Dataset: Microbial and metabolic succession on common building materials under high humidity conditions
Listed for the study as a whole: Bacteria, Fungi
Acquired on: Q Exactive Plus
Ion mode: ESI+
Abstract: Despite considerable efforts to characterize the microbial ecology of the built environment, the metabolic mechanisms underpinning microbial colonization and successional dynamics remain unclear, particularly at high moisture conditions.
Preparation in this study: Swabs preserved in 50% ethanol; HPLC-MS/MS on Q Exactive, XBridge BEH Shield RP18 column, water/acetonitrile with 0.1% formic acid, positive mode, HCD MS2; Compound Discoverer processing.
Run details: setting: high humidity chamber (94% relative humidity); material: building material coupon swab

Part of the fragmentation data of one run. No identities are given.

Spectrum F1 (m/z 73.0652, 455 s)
strong (>30%): 55.055 73.065
medium (5-30%): 53.086 53.605 53.731 54.757 56.050

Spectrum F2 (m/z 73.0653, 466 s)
strong (>30%): 55.055 73.065
medium (5-30%): 53.414 56.050 57.668 64.449 71.096

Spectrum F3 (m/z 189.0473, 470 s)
strong (>30%): 149.023 189.048
medium (5-30%): 162.054
weak (<5%): 69.070 84.960 88.953 111.080 125.095 153.091

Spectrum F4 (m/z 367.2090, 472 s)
strong (>30%): 367.208
medium (5-30%): 88.076 101.060 109.066 149.023 153.054 153.091 167.071 202.044 203.091

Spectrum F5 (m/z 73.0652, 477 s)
strong (>30%): 55.055 56.050 73.065
medium (5-30%): 50.108 54.301 55.057

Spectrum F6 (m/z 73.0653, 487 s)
strong (>30%): 55.055 73.065
medium (5-30%): 64.133

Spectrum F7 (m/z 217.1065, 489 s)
strong (>30%): 69.070 111.044 111.117 155.070 173.080 217.105
medium (5-30%): 83.050 89.060 101.060 199.096

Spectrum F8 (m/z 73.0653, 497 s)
strong (>30%): 56.050 73.065
medium (5-30%): 53.412 55.055 57.071 59.105 60.262 70.681

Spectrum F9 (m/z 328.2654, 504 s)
strong (>30%): 75.027 98.985
medium (5-30%): 93.037 117.073 286.220 304.229
weak (<5%): 80.106 148.860 151.112 308.757

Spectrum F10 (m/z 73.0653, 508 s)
strong (>30%): 73.065
medium (5-30%): 51.003 55.055 56.050 68.955

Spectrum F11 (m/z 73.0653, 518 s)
strong (>30%): 73.065
medium (5-30%): 52.570 55.055 56.050 62.690

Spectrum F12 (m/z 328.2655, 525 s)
strong (>30%): 75.027 93.037 98.984
medium (5-30%): 117.073 286.219 304.229
weak (<5%): 76.026 95.086 242.231 305.232

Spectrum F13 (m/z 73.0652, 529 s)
strong (>30%): 73.065
medium (5-30%): 50.637 52.137 53.378 55.055 60.390

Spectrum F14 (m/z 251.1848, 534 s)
strong (>30%): 59.050 149.023
medium (5-30%): 98.984 101.060
weak (<5%): 63.989 95.085 135.117 137.096 148.809 177.054

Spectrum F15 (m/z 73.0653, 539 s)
strong (>30%): 73.065
medium (5-30%): 50.686 51.712 55.055 56.050 59.145 64.184

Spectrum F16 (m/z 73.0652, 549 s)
strong (>30%): 73.065
medium (5-30%): 56.050

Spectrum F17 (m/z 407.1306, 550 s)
strong (>30%): 346.107 374.103
medium (5-30%): 318.113 330.082 331.084 344.102 345.106 347.111 373.100 375.105

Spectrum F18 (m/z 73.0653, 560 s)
strong (>30%): 73.065
medium (5-30%): 53.419 56.050 64.284 65.541

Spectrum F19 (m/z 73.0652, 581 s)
strong (>30%): 73.065
medium (5-30%): 53.413 54.821 55.055 56.050 57.975 59.372 64.296

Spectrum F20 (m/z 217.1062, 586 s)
strong (>30%): 155.070 173.081 217.105
medium (5-30%): 69.070 83.050 89.060 111.044 111.117 149.023 205.086

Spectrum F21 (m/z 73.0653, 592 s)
strong (>30%): 73.065
medium (5-30%): 56.050 64.140

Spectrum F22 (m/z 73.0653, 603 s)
strong (>30%): 73.065
medium (5-30%): 52.473 53.899 54.697 55.055 57.942 60.870 61.273 64.729 65.806

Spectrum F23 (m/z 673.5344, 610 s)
strong (>30%): 75.027 117.073
medium (5-30%): 93.037 286.219 304.230 328.266
weak (<5%): 76.026 140.989 305.233 474.152

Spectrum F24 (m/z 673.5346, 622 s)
strong (>30%): 75.027 117.073
medium (5-30%): 93.037 286.219 304.229 328.265
weak (<5%): 76.026 360.236 369.262 370.262

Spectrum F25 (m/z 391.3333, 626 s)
strong (>30%): 75.027 149.023
medium (5-30%): 93.037 117.073 286.219 304.230
weak (<5%): 114.091 150.026 304.007 305.233

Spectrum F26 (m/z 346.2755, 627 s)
strong (>30%): 75.027 286.219 304.229
medium (5-30%): 93.037 117.073 230.211 287.222 305.232
weak (<5%): 76.026 242.229

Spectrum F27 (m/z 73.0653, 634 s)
strong (>30%): 73.065
medium (5-30%): 62.350 66.238 68.158

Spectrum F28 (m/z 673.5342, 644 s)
strong (>30%): 75.027 117.073
medium (5-30%): 93.037 286.219 304.230 328.266
weak (<5%): 76.026 305.234 360.236 635.402

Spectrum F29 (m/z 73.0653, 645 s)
strong (>30%): 73.065
medium (5-30%): 50.302 53.214 53.418 55.055 56.847 68.047 68.497

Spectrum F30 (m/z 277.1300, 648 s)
strong (>30%): 157.049
medium (5-30%): 115.039 129.018 133.050
weak (<5%): 105.019 111.008 139.002 158.053 164.852 201.214

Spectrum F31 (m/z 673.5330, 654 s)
strong (>30%): 75.027 117.073
medium (5-30%): 93.037 286.219 304.229 328.265
weak (<5%): 76.026 89.060 305.233 545.141

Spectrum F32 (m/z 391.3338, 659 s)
strong (>30%): 75.027 149.023
medium (5-30%): 93.037 117.073 150.027 286.218 304.230
weak (<5%): 196.221 316.656 333.814

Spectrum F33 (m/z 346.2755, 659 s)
strong (>30%): 75.027 286.219 304.229
medium (5-30%): 93.037 117.073 287.222 305.232
weak (<5%): 76.026 230.212 242.229

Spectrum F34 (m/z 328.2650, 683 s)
strong (>30%): 75.027 93.037
medium (5-30%): 98.984 117.073 286.219 304.229
weak (<5%): 76.026 302.290 305.233 324.128

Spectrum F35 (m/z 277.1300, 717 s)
strong (>30%): 157.049
medium (5-30%): 115.039 129.018 133.049
weak (<5%): 105.019 149.023 158.053 185.042 234.798 248.122

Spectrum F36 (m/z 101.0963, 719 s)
strong (>30%): 58.066 59.061
medium (5-30%): 74.097 83.998

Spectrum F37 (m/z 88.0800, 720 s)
strong (>30%): 53.066 55.942 70.066 72.045

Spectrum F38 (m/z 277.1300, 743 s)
strong (>30%): 157.049
medium (5-30%): 115.039 129.018 133.049
weak (<5%): 90.022 105.018 107.953 114.091 131.015

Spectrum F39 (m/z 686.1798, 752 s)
strong (>30%): 73.047 223.063 268.980 285.009 299.059 355.070
medium (5-30%): 91.058 225.043 281.052 628.479

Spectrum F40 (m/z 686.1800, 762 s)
strong (>30%): 73.047 223.063 281.050 285.009 299.061 355.069
medium (5-30%): 91.058 225.042 268.978 359.027

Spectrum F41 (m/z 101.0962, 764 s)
strong (>30%): 59.061
medium (5-30%): 58.066 74.097 95.080

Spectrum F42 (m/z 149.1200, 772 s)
strong (>30%): 59.050 73.065 121.028
weak (<5%): 65.039

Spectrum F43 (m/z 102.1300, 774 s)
strong (>30%): 102.128
medium (5-30%): 58.066 73.099 74.097
weak (<5%): 99.066

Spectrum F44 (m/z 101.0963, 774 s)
strong (>30%): 59.061
medium (5-30%): 54.677 63.357 74.097 83.036

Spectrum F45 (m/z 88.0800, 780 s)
strong (>30%): 88.076
medium (5-30%): 50.439 67.833 70.066 70.491

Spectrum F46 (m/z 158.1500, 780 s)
strong (>30%): 158.154
medium (5-30%): 87.048 102.092 110.940

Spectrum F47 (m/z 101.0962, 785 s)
strong (>30%): 59.061
medium (5-30%): 51.685 58.066 66.763 74.097 92.673

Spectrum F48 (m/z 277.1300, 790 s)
strong (>30%): 157.049
medium (5-30%): 79.927 115.039 119.084 129.018

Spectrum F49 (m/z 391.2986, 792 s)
strong (>30%): 149.023
medium (5-30%): 74.101 75.027 110.858 118.943 118.952 209.135 223.271 325.300 391.297

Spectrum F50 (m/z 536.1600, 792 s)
strong (>30%): 149.045 281.050 299.061
medium (5-30%): 73.047 167.055 239.094 300.061 344.975 359.027 415.036

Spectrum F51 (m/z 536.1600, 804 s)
strong (>30%): 149.045 281.051 299.061
medium (5-30%): 73.047 167.055 221.084 300.062 344.975 359.027 415.036

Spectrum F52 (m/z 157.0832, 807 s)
strong (>30%): 157.083
weak (<5%): 53.414

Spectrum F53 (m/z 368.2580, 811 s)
strong (>30%): 368.259
medium (5-30%): 57.044 74.910 90.022 116.868 184.795 301.141 304.179

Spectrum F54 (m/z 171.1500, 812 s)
strong (>30%): 171.149
medium (5-30%): 72.045 89.071 108.137 118.042 136.964 149.945 166.973

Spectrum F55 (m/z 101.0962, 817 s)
strong (>30%): 59.061
medium (5-30%): 58.066 63.057 74.097

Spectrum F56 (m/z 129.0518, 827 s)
strong (>30%): 69.071 74.097 84.081 88.112 89.060 129.052

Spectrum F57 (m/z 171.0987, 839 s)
strong (>30%): 171.099
medium (5-30%): 69.070 72.045 83.086 89.071 107.086 111.081 113.934 142.982 154.988

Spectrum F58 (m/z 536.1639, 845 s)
strong (>30%): 149.044 281.049 299.061
medium (5-30%): 73.047 91.058 167.055 282.053 300.061 344.975 415.035

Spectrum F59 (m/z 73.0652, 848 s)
strong (>30%): 55.055 73.065

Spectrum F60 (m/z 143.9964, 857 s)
strong (>30%): 70.013 79.018 84.960 88.023
medium (5-30%): 56.965 61.008
weak (<5%): 100.112 102.970 121.966 122.019

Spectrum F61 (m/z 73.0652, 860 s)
strong (>30%): 73.065
medium (5-30%): 53.418 55.055 56.050 58.075

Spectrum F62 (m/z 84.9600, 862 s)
strong (>30%): 56.965 67.017 84.960
medium (5-30%): 79.992

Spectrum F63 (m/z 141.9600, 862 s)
strong (>30%): 70.013 79.018 88.024
medium (5-30%): 56.965 61.008 100.957 102.013 113.964 118.967 120.024

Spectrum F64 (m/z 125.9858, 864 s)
strong (>30%): 84.960
medium (5-30%): 56.965 67.936 81.070 85.946 108.962
weak (<5%): 84.938 102.970 109.029 109.101

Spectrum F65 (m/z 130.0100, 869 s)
strong (>30%): 87.004 113.964
medium (5-30%): 72.938 78.998 88.005 96.010 111.968 112.967
weak (<5%): 97.009 115.964

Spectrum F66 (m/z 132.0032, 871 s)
strong (>30%): 72.938 88.005 113.964 115.964
medium (5-30%): 89.002 90.948 97.010 98.007 117.960
weak (<5%): 73.065

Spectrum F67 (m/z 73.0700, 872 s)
strong (>30%): 55.055
medium (5-30%): 55.152 56.050 66.679 67.325 71.066

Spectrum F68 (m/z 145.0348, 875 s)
strong (>30%): 122.019
medium (5-30%): 84.960 85.946 100.112 103.956 104.009 121.966 126.972
weak (<5%): 78.998 97.008

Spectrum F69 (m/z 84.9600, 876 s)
strong (>30%): 56.965 67.017 84.960
medium (5-30%): 66.042 67.055

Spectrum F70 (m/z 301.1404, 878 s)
strong (>30%): 206.887 219.897 236.878 237.907 254.888 301.140
medium (5-30%): 208.883 218.867 224.899 226.894

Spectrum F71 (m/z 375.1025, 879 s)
strong (>30%): 113.964 211.931
medium (5-30%): 131.974 193.921 231.104 249.115 288.840
weak (<5%): 72.938 253.879 272.131

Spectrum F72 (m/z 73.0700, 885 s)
strong (>30%): 55.055 56.050
medium (5-30%): 56.574 57.361 66.130

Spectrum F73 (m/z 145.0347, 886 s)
strong (>30%): 122.019
medium (5-30%): 78.998 84.960 100.112 103.956 104.009 121.966 126.972
weak (<5%): 85.946 99.045

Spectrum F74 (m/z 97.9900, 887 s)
strong (>30%): 56.965 72.938 87.004
medium (5-30%): 77.999 81.070 90.948 96.009
weak (<5%): 71.050 74.998 86.007

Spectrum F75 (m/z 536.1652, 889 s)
strong (>30%): 149.045 281.052 299.060
medium (5-30%): 73.047 167.055 239.096 282.048 300.062 344.977 449.248

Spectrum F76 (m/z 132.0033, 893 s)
strong (>30%): 72.938 113.964 115.964
medium (5-30%): 73.065 88.005 89.002 90.948 97.010 98.008 117.960

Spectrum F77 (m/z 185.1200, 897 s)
strong (>30%): 84.960 117.980 125.986
medium (5-30%): 98.962 99.969 114.956 115.964 143.063 143.958 143.996
